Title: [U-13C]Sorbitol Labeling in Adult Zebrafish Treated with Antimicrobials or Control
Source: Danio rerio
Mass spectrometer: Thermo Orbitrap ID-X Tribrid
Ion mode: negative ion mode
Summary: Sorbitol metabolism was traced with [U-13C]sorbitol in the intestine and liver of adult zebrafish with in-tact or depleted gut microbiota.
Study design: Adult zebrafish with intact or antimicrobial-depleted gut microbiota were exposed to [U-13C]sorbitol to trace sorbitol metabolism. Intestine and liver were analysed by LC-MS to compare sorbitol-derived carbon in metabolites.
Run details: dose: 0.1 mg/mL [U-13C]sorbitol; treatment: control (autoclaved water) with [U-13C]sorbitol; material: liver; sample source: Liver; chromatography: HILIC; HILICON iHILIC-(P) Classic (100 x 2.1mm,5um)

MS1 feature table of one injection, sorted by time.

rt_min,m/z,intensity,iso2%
11.28,112.052,4.1e3,-
11.28,157.125,4.1e3,-
11.28,248.975,3.7e3,-
11.29,112.052,9.6e3,-
11.29,98.974,5.1e3,-
11.30,336.887,4.0e3,-
11.31,89.025,9.7e4,-
11.31,87.009,5.0e3,-
11.32,260.975,4.5e3,-
11.33,141.013,4.3e3,-
11.33,298.931,3.9e3,-
11.33,98.974,3.5e3,-
11.34,333.059,8.5e3,-
11.35,161.045,3.6e3,-
11.37,156.947,4.3e3,-
11.39,154.062,4.8e3,-
11.40,125.900,3.2e4,-
11.40,282.957,3.1e3,-
11.42,173.423,3.1e3,-
11.43,143.991,3.9e3,-
11.43,306.076,3.8e3,-
11.44,146.966,6.2e4,-
11.44,156.946,9.8e3,-
11.44,87.009,4.9e3,-
11.44,124.007,3.2e3,-
11.46,82.041,4.5e3,-
11.48,83.025,2.0e4,-
11.48,101.061,4.9e3,-
11.48,116.928,4.0e3,-
11.49,229.012,3.4e4,-
11.49,130.087,2.0e4,-
11.49,382.550,4.3e3,-
11.50,120.038,2.4e4,-
11.50,141.013,5.4e3,-
11.51,88.040,9.4e3,-
11.51,248.973,7.0e3,-
11.52,121.031,5.1e3,-
11.52,145.050,3.7e3,-
11.53,94.981,5.2e4,-
11.53,68.996,4.2e4,-
11.53,103.040,3.5e4,-
11.53,114.936,3.1e4,-
11.53,141.020,2.4e4,-
11.53,109.041,3.3e3,-
11.54,558.064,7.3e4,4
11.54,151.043,3.8e3,-
11.55,580.046,4.4e3,-
11.55,106.041,3.4e3,-
11.56,323.048,3.8e3,-
11.58,141.013,7.3e3,-
11.58,129.019,6.3e3,-
11.58,177.040,3.2e3,-
11.59,147.030,1.0e5,-
11.59,322.045,5.9e4,-
11.59,68.996,3.8e4,-
11.60,221.060,2.0e4,-
11.60,232.010,9.8e3,-
11.60,140.917,3.3e3,-
11.61,125.900,4.3e4,-
11.62,192.018,9.0e3,-
11.62,76.970,3.3e3,-
11.63,99.020,5.1e3,-
11.64,121.032,4.2e3,-
11.64,111.020,4.0e3,-
11.65,157.123,1.5e4,-
11.65,156.946,1.3e4,-
11.66,98.025,4.2e3,-
11.67,255.233,2.3e4,-
11.67,143.035,6.3e3,-
11.67,270.101,5.9e3,-
11.68,125.900,4.4e4,-
11.68,134.866,4.5e3,-
11.68,179.046,3.1e3,-
11.69,89.025,1.0e5,1
11.70,123.902,1.0e5,-
11.70,68.996,4.1e4,-
11.70,243.009,9.2e3,-
11.70,111.020,6.5e3,-
11.71,302.534,3.0e4,-
11.71,445.053,2.8e4,-
11.71,75.009,8.6e3,-
11.71,628.056,8.4e3,-
11.71,132.868,8.2e3,-
11.71,283.264,7.9e3,-
11.71,202.079,6.5e3,-
11.71,88.004,4.8e3,-
11.71,303.035,4.7e3,-
11.71,201.027,3.3e3,-
11.72,94.981,4.6e4,-
11.72,156.001,3.5e3,-
11.73,73.030,3.4e4,-
11.73,128.035,7.1e3,-
11.73,134.894,3.8e3,-
11.73,110.024,3.3e3,-
11.75,82.041,3.7e3,-
11.75,128.011,3.4e3,-
11.76,89.025,1.1e5,-
11.76,162.982,4.4e4,-
11.77,78.959,8.4e4,-
11.79,114.936,2.7e4,-
11.79,130.087,2.3e4,-
11.81,101.024,6.1e4,-
11.82,89.025,9.7e4,-
11.83,141.012,5.0e3,-
11.84,88.041,3.6e3,-
11.85,85.029,3.6e3,-
11.86,281.004,5.4e3,-
11.86,613.140,5.2e3,-
11.86,87.003,3.6e3,-
11.87,341.025,1.4e4,-
11.87,112.988,8.2e3,-
11.87,174.960,3.4e3,-
11.88,141.020,2.4e4,-
11.88,519.052,5.9e3,-
11.88,143.071,3.4e3,-
11.89,258.038,3.6e3,-
11.89,96.971,3.3e3,-
11.90,217.003,4.0e4,-
11.90,448.004,1.5e4,-
11.90,121.039,4.3e3,-
11.91,120.038,2.0e4,-
11.92,508.025,4.1e3,-
11.93,259.014,5.2e3,-
11.94,127.001,3.3e3,-
11.95,89.024,1.0e5,-
11.96,73.029,2.9e4,-
11.96,88.041,3.3e3,-
11.98,125.900,3.6e4,-
11.98,164.028,4.0e3,-
11.99,78.959,5.0e4,-
11.99,114.936,2.3e4,-
12.01,146.966,3.9e4,-
12.01,141.012,3.2e3,-
12.03,259.030,4.9e3,-
12.04,115.004,3.6e4,-
12.06,125.900,3.4e4,-
12.06,259.015,6.0e3,-
12.06,116.935,3.8e3,-
12.07,519.053,3.5e3,-
12.09,125.900,3.0e4,-
12.10,127.898,4.6e3,-
12.10,259.017,4.5e3,-
12.11,133.009,4.3e3,-
12.11,156.947,4.0e3,-
12.12,99.007,5.8e3,-
12.12,83.026,4.5e3,-
12.14,255.235,7.4e3,-
12.15,133.017,5.5e4,-
12.15,133.017,4.1e4,-
12.15,135.019,3.0e4,-
12.15,71.014,1.4e4,-
12.15,217.992,4.3e3,-
12.16,83.026,4.7e3,-
12.16,371.037,4.6e3,-
12.16,88.041,3.6e3,-
12.17,116.007,3.5e3,-
12.18,99.007,7.3e3,-
12.18,147.948,3.2e3,-
12.19,115.006,4.7e3,-
12.20,141.012,4.7e3,-
12.20,118.993,3.8e3,-
12.21,141.013,8.1e3,-
12.21,319.044,3.5e3,-
12.23,125.900,2.4e4,-
12.25,75.009,4.8e3,-
12.25,248.975,4.3e3,-
12.26,162.983,3.7e4,-
12.26,157.125,4.1e3,-
12.26,171.102,3.8e3,-
12.29,384.033,8.8e3,-
12.29,165.019,7.2e3,-
12.29,116.928,4.7e3,-
12.30,363.054,1.1e4,-
12.30,466.036,3.6e3,-
12.32,120.038,2.1e4,-
12.32,121.031,5.0e3,-
12.32,75.009,4.9e3,-
12.32,174.959,3.4e3,-
12.33,143.107,4.3e3,-
12.34,78.959,2.7e4,-
12.35,99.020,3.2e3,-
12.37,78.959,2.7e4,-
12.37,141.013,7.3e3,-
12.37,116.972,3.8e3,-
12.37,143.071,3.2e3,-
12.38,270.942,3.2e3,-
12.39,125.900,3.7e4,-
12.39,286.973,3.7e3,-
12.39,142.996,3.5e3,-
12.40,71.014,1.0e4,-
12.41,87.003,3.2e3,-
12.42,117.019,1.3e4,-
12.42,112.052,1.3e4,-
12.42,146.024,4.5e3,-
12.43,119.037,1.2e4,-
12.43,82.041,5.4e3,-
12.43,151.043,4.1e3,-
12.43,204.972,3.8e3,-
12.44,96.970,8.4e4,-
12.44,94.981,6.3e4,-
12.44,293.176,1.1e4,-
12.44,75.009,9.5e3,-
12.44,181.009,7.2e3,-
12.44,134.894,4.2e3,-
12.45,125.900,3.9e4,-
12.45,106.041,3.8e3,-
12.46,246.981,5.0e3,-
12.46,121.031,4.9e3,-
12.47,223.020,9.8e3,-
12.47,143.991,9.3e3,-
12.47,204.970,7.6e3,-
12.47,278.941,5.5e3,-
12.48,141.020,1.9e4,-
12.48,202.079,6.6e3,-
12.48,141.023,3.5e3,-
12.49,156.991,2.3e4,-
12.49,75.009,8.8e3,-
12.49,112.052,5.0e3,-
12.50,99.006,4.4e4,-
12.50,120.038,2.1e4,-
12.50,87.009,1.1e4,-
12.50,113.989,4.6e3,-
12.51,142.020,6.4e4,-
12.51,88.004,4.9e3,-
12.51,116.935,4.3e3,-
12.51,111.020,3.4e3,-
12.53,89.024,1.1e5,-
12.53,162.982,4.6e4,-
12.53,116.072,1.2e4,-
12.53,129.056,7.0e3,-
12.53,124.040,4.9e3,-
12.54,156.946,1.8e4,-
12.55,76.970,4.2e3,-
12.57,78.959,2.9e4,-
12.57,143.021,8.0e3,-
12.57,131.035,6.2e3,-
12.58,223.021,4.2e3,-
12.58,535.037,3.3e3,-
12.59,94.981,4.5e4,-
12.59,125.900,3.7e4,-
12.60,207.014,1.6e4,-
12.61,135.030,5.3e4,-
12.61,152.986,1.2e4,-
12.61,423.029,3.8e3,-
12.62,78.959,4.9e4,-
12.62,357.000,3.9e3,-
12.62,256.236,3.8e3,-
12.65,434.987,6.2e3,-
12.66,199.001,1.0e4,-
12.66,281.004,8.6e3,-
12.66,112.052,5.5e3,-
12.67,341.026,5.0e4,3
12.67,519.053,3.2e4,3
12.67,541.035,7.2e3,-
12.67,425.081,6.6e3,-
12.67,168.990,3.4e3,-
12.68,78.959,5.3e4,-
12.68,567.053,7.8e3,-
12.69,133.015,3.1e3,-
12.70,120.038,1.9e4,-
12.70,143.035,3.1e3,-
12.74,68.996,3.0e4,-
12.74,125.900,2.9e4,-
12.74,587.030,8.4e3,-
12.75,147.030,5.1e3,-
12.75,174.961,3.9e3,-
12.75,128.010,3.7e3,-
12.76,89.025,1.0e5,-
12.76,125.900,3.1e4,-
12.76,141.014,8.4e3,-
12.76,143.035,5.5e3,-
12.77,174.985,3.4e3,-
12.79,134.865,3.1e3,-
12.81,121.031,4.9e3,-
12.82,89.025,1.1e5,-
12.83,120.038,2.1e4,-
12.83,118.993,1.4e4,-
12.85,94.981,6.1e4,-
12.86,68.996,5.1e4,-
12.86,116.934,1.0e4,-
12.89,75.009,1.0e4,-
12.90,96.970,7.3e4,-
12.90,101.024,1.4e4,-
12.90,121.031,4.7e3,-
12.91,127.897,7.4e3,-
12.91,181.010,4.2e3,-
12.93,146.966,1.1e5,-
12.94,127.015,6.4e3,-
12.95,125.900,4.3e4,-
12.95,114.936,3.3e4,-
12.95,223.020,9.3e3,-
12.95,121.031,4.6e3,-
12.95,174.961,3.3e3,-
12.96,174.959,4.9e3,-
12.97,68.996,4.6e4,-
12.97,99.006,4.5e4,-
12.97,141.013,6.2e3,-
12.97,121.032,5.0e3,-
12.98,96.970,7.1e4,-
12.98,116.928,3.6e3,-
12.99,196.938,1.0e4,-
12.99,286.973,3.4e3,-
13.00,121.029,6.3e3,-
13.01,96.970,6.2e4,-
13.01,115.040,7.9e3,-
13.01,204.970,6.0e3,-
13.01,76.970,4.4e3,-
13.01,135.045,3.2e3,-
13.02,141.014,6.8e3,-
13.02,201.027,3.2e3,-
13.03,99.006,4.6e4,-
13.03,73.030,3.3e4,-
13.03,120.038,2.2e4,-
13.03,143.991,8.3e3,-
13.04,402.995,5.7e4,2
13.04,141.020,2.5e4,-
13.04,278.941,6.3e3,-
13.04,246.981,5.2e3,-
13.04,424.977,4.3e3,-
13.05,89.024,1.1e5,-
13.05,149.944,5.3e3,-
13.07,114.936,3.2e4,-
13.07,156.946,2.2e4,-
13.07,145.050,3.8e3,-
13.08,204.972,3.3e3,-
13.08,126.031,3.1e3,-
13.09,123.902,1.0e5,-
13.09,141.014,7.6e3,-
13.10,147.946,1.4e4,-
13.10,134.894,4.0e3,-
13.11,125.900,4.7e4,-
13.11,78.959,1.6e4,-
13.11,181.009,5.8e3,-
13.12,132.868,6.7e3,-
13.12,142.996,4.2e3,-
13.13,259.023,1.0e5,1
13.13,156.946,1.6e4,-
13.13,112.999,8.0e3,-
13.13,147.030,3.6e3,-
13.13,116.035,3.1e3,-
13.14,83.025,2.3e4,-
13.14,111.020,4.0e3,-
13.15,89.025,1.1e5,-
13.15,243.011,4.5e3,-
13.17,168.981,4.6e4,-
13.17,106.041,4.7e3,-
13.17,102.056,3.2e3,-
13.19,162.940,3.3e3,-
13.20,143.035,5.0e3,-
13.21,158.995,5.1e3,-
13.22,250.039,5.5e3,-
13.22,134.866,3.5e3,-
13.24,75.009,4.4e3,-
13.24,117.020,4.1e3,-
13.24,78.960,3.7e3,-
13.25,101.025,4.3e3,-
13.25,173.009,4.1e3,-
13.26,141.022,5.3e3,-
13.26,127.016,3.2e3,-
13.27,255.235,6.8e3,-
13.27,156.982,4.9e3,-
13.28,114.981,9.7e3,-
13.28,156.928,4.6e3,-
13.29,96.970,5.3e3,-
13.30,125.900,6.5e3,-
13.31,156.985,1.5e4,-
13.31,180.030,1.5e4,-
13.31,252.892,3.2e3,-
13.33,149.945,6.4e3,-
13.33,179.046,4.8e3,-
13.33,352.214,4.3e3,-
13.34,158.993,5.4e4,-
13.34,158.970,2.4e4,-
13.34,294.903,2.2e4,-
13.34,212.915,1.1e4,-
13.34,157.998,8.0e3,-
13.34,114.980,1.2e4,-
13.34,156.975,6.9e3,-
13.34,263.475,6.4e3,-
13.34,210.963,4.5e3,-
13.34,254.975,3.3e3,-
13.34,156.940,3.1e3,-
13.35,490.858,5.7e3,-
13.35,212.959,3.8e3,-
13.36,78.959,7.3e4,-
13.36,142.975,2.9e4,-
13.36,217.005,1.6e4,-
13.36,159.965,6.3e3,-
13.36,452.902,5.8e3,-
13.36,314.980,4.3e3,-
13.36,210.965,3.5e3,-
13.37,505.990,8.0e4,4
13.37,310.935,7.1e4,-
13.37,392.881,1.2e4,-
13.37,212.957,6.7e3,-
13.37,116.073,4.1e3,-
13.37,194.946,3.5e3,-
13.38,543.946,2.9e4,-
13.38,408.912,2.4e4,-
13.38,426.023,2.3e4,-
